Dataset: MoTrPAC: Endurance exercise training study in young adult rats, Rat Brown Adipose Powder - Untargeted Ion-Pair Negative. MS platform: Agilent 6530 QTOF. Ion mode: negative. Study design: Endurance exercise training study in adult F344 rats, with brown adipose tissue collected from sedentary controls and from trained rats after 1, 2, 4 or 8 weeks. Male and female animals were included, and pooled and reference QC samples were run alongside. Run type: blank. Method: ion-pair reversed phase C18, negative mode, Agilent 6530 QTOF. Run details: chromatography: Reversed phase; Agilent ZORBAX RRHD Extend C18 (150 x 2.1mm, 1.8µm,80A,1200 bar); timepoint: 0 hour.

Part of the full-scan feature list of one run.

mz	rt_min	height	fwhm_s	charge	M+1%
798.050	13.69	2.1e3	34	-	-
881.056	13.69	1.8e3	16	-	-
852.063	13.69	1.7e3	16	-	-
457.002	13.69	1.6e3	6	-	-
878.070	13.69	1.4e3	16	-	-
625.018	13.71	3.1e3	13	-	-
823.054	13.71	3.1e3	16	-	-
716.041	13.71	3.0e3	30	-	-
688.032	13.71	2.8e3	12	-	-
742.046	13.71	2.8e3	49	-	-
459.092	13.71	2.4e3	4	-	-
632.020	13.71	2.3e3	18	-	-
493.005	13.71	2.1e3	9	-	-
828.053	13.71	2.0e3	29	-	-
844.059	13.71	2.0e3	34	-	-
850.057	13.71	1.8e3	30	-	-
858.060	13.71	1.7e3	18	-	-
574.016	13.71	1.7e3	14	-	-
552.008	13.71	1.6e3	8	-	-
896.070	13.71	1.5e3	7	-	-
548.005	13.71	1.4e3	7	-	-
910.067	13.71	1.3e3	9	-	-
641.019	13.72	3.1e3	7	-	-
740.043	13.72	3.0e3	37	-	-
694.045	13.72	2.8e3	40	-	-
788.052	13.72	2.6e3	40	-	-
784.043	13.72	2.6e3	7	-	-
591.013	13.72	2.4e3	13	-	-
539.009	13.72	2.3e3	13	-	-
808.057	13.72	2.2e3	26	-	-
841.043	13.72	2.1e3	16	-	-
762.038	13.72	1.9e3	8	-	-
796.040	13.72	1.8e3	11	-	-
588.017	13.72	1.8e3	13	-	-
871.052	13.72	1.7e3	14	-	-
161.914	13.72	1.4e3	9	-	-
673.024	13.74	3.6e3	11	-	-
635.016	13.74	3.4e3	13	-	-
744.037	13.74	2.9e3	20	-	-
628.031	13.74	2.7e3	15	-	-
766.054	13.74	2.5e3	24	-	-
572.310	13.74	2.4e3	17	-	-
682.030	13.74	2.3e3	15	-	-
589.011	13.74	2.3e3	18	-	-
656.050	13.74	2.3e3	14	-	-
794.055	13.74	2.2e3	19	-	-
814.048	13.74	2.0e3	14	-	-
474.997	13.74	1.7e3	7	-	-
769.039	13.76	3.3e3	10	-	-
667.018	13.76	3.1e3	11	-	-
63.993	13.76	2.9e3	8	-	-
854.054	13.76	2.8e3	14	-	-
752.044	13.76	2.7e3	13	-	-
810.053	13.76	2.6e3	29	-	-
834.056	13.76	2.4e3	34	-	-
750.046	13.76	2.4e3	15	-	-
543.008	13.76	2.3e3	14	-	-
806.051	13.76	2.2e3	33	-	-
559.008	13.76	2.2e3	13	-	-
886.064	13.76	1.5e3	15	-	-
921.047	13.76	1.4e3	11	-	-
711.028	13.77	4.2e3	14	-	-
721.040	13.77	3.9e3	9	-	-
515.314	13.77	3.2e3	4	-	-
141.017	13.77	2.8e3	15	-	-
776.043	13.77	2.7e3	12	-	-
796.496	13.77	2.5e3	4	-	-
730.038	13.77	2.5e3	15	-	-
800.059	13.77	2.3e3	11	-	-
445.302	13.77	2.2e3	4	-	-
654.033	13.77	2.0e3	7	-	-
870.064	13.77	1.7e3	20	-	-
862.072	13.77	1.7e3	21	-	-
580.392	13.77	1.6e3	12	-	-
316.151	13.77	1.4e3	7	-	-
689.030	13.79	3.0e3	10	-	-
712.412	13.79	3.0e3	6	-	-
633.018	13.79	2.9e3	10	-	-
525.343	13.79	2.7e3	4	-	-
782.481	13.79	2.5e3	4	-	-
842.056	13.79	1.8e3	37	-	-
602.019	13.79	1.5e3	6	-	-
619.015	13.81	3.2e3	9	-	-
782.055	13.81	2.3e3	30	-	-
865.061	13.81	2.1e3	14	-	-
636.021	13.81	1.8e3	9	-	-
495.001	13.81	1.6e3	6	-	-
622.024	13.81	1.5e3	6	-	-
623.007	13.82	2.8e3	10	-	-
513.003	13.82	2.2e3	8	-	-
585.003	13.82	2.1e3	6	-	-
837.046	13.82	2.0e3	5	-	-
650.018	13.82	1.9e3	8	-	-
847.050	13.82	1.9e3	9	-	-
579.011	13.82	1.9e3	8	-	-
596.018	13.82	1.7e3	5	-	-
995.975	13.82	1.6e3	35	-	-
860.054	13.82	1.4e3	8	-	-
947.052	13.82	1.4e3	22	-	-
595.001	13.84	2.9e3	5	-	-
712.037	13.84	2.3e3	13	-	-
541.002	13.84	1.9e3	7	-	-
852.054	13.84	1.5e3	6	-	-
1151.920	13.84	1.5e3	10	-	-
900.058	13.84	1.4e3	11	-	-
781.035	13.86	2.2e3	8	-	-
607.010	13.86	2.1e3	7	-	-
716.044	13.86	2.1e3	7	-	-
726.039	13.86	2.0e3	9	-	-
1069.059	13.86	1.6e3	11	-	-
1147.060	13.86	1.5e3	10	-	-
650.815	13.86	1.5e3	7	-	-
524.999	13.86	1.4e3	6	-	-
1103.051	13.87	1.7e3	12	-	-
1073.046	13.87	1.6e3	7	-	-
1093.043	13.87	1.5e3	6	-	-
1119.057	13.87	1.5e3	7	-	-
1099.053	13.87	1.5e3	14	-	-
514.359	13.89	2.4e3	4	-	-
467.286	13.89	2.3e3	16	-	-
954.248	13.89	2.3e3	6	-	-
472.257	13.89	1.9e3	6	-	-
1131.064	13.89	1.8e3	9	-	-
754.043	13.89	1.7e3	11	-	-
1033.043	13.89	1.6e3	9	-	-
845.044	13.89	1.5e3	9	-	-
1081.054	13.89	1.5e3	6	-	-
931.036	13.89	1.4e3	5	-	-
888.062	13.89	1.3e3	12	-	-
389.308	13.91	2.8e3	17	-	-
822.045	13.91	2.7e3	4	-	-
1187.058	13.91	2.3e3	13	-	-
911.012	13.91	2.2e3	17	-	-
1091.049	13.91	1.8e3	11	-	-
1185.063	13.91	1.8e3	10	-	-
1129.057	13.91	1.8e3	10	-	-
808.047	13.91	1.7e3	10	-	-
1195.057	13.91	1.7e3	11	-	-
1013.028	13.91	1.6e3	4	-	-
833.048	13.91	1.6e3	7	-	-
549.005	13.91	1.6e3	11	-	-
995.044	13.91	1.4e3	9	-	-
894.067	13.91	1.4e3	34	-	-
973.045	13.91	1.3e3	4	-	-
1055.047	13.92	2.2e3	11	-	-
1151.056	13.92	2.1e3	6	-	-
1143.055	13.92	1.9e3	8	-	-
1077.050	13.92	1.8e3	8	-	-
1124.205	13.92	1.8e3	5	-	-
1059.053	13.92	1.8e3	11	-	-
1161.058	13.92	1.7e3	10	-	-
468.285	13.92	1.7e3	5	-	-
1095.058	13.92	1.7e3	5	-	-
1063.051	13.92	1.7e3	5	-	-
1041.046	13.92	1.7e3	5	-	-
1189.058	13.92	1.6e3	11	-	-
1147.047	13.92	1.6e3	6	-	-
1167.058	13.92	1.6e3	12	-	-
1045.032	13.92	1.5e3	9	-	-
1139.058	13.92	1.5e3	9	-	-
1083.046	13.92	1.4e3	7	-	-
1037.046	13.92	1.4e3	12	-	-
100.934	13.94	3.1e3	10	-	-
544.280	13.94	1.6e3	9	-	-
675.009	13.96	2.2e3	11	-	-
752.030	13.96	1.4e3	8	-	-
280.149	13.97	3.0e3	9	-	-
680.994	13.97	2.8e3	5	-	-
391.276	13.97	2.2e3	10	-	-
1124.171	13.97	2.1e3	7	-	-
742.014	13.97	1.9e3	9	-	-
802.019	13.97	1.7e3	6	-	-
772.014	13.97	1.7e3	6	-	-
737.011	13.97	1.6e3	5	-	-
792.014	13.97	1.6e3	7	-	-
848.052	13.97	1.4e3	8	-	-
709.014	13.97	1.4e3	5	-	-
636.989	13.99	2.2e3	8	-	-
710.999	13.99	2.2e3	7	-	-
692.996	13.99	1.9e3	9	-	-
644.997	13.99	1.7e3	4	-	-
717.002	13.99	1.6e3	12	-	-
626.996	13.99	1.6e3	6	-	-
666.991	13.99	1.6e3	11	-	-
959.010	13.99	1.6e3	7	-	-
993.037	13.99	1.4e3	8	-	-
917.008	13.99	1.4e3	7	-	-
791.013	13.99	1.4e3	8	-	-
838.023	13.99	1.3e3	6	-	-
1151.871	13.99	1.3e3	8	-	-
801.017	13.99	1.3e3	7	-	-
870.025	13.99	1.3e3	7	-	-
401.324	14.01	3.3e3	6	-	-
1097.014	14.01	2.8e3	9	-	-
1179.027	14.01	2.4e3	7	-	-
724.012	14.01	1.4e3	6	-	-
1163.032	14.02	2.5e3	5	-	-
963.015	14.02	1.6e3	7	-	-
1039.005	14.04	3.3e3	9	-	-
1087.013	14.04	3.1e3	9	-	-
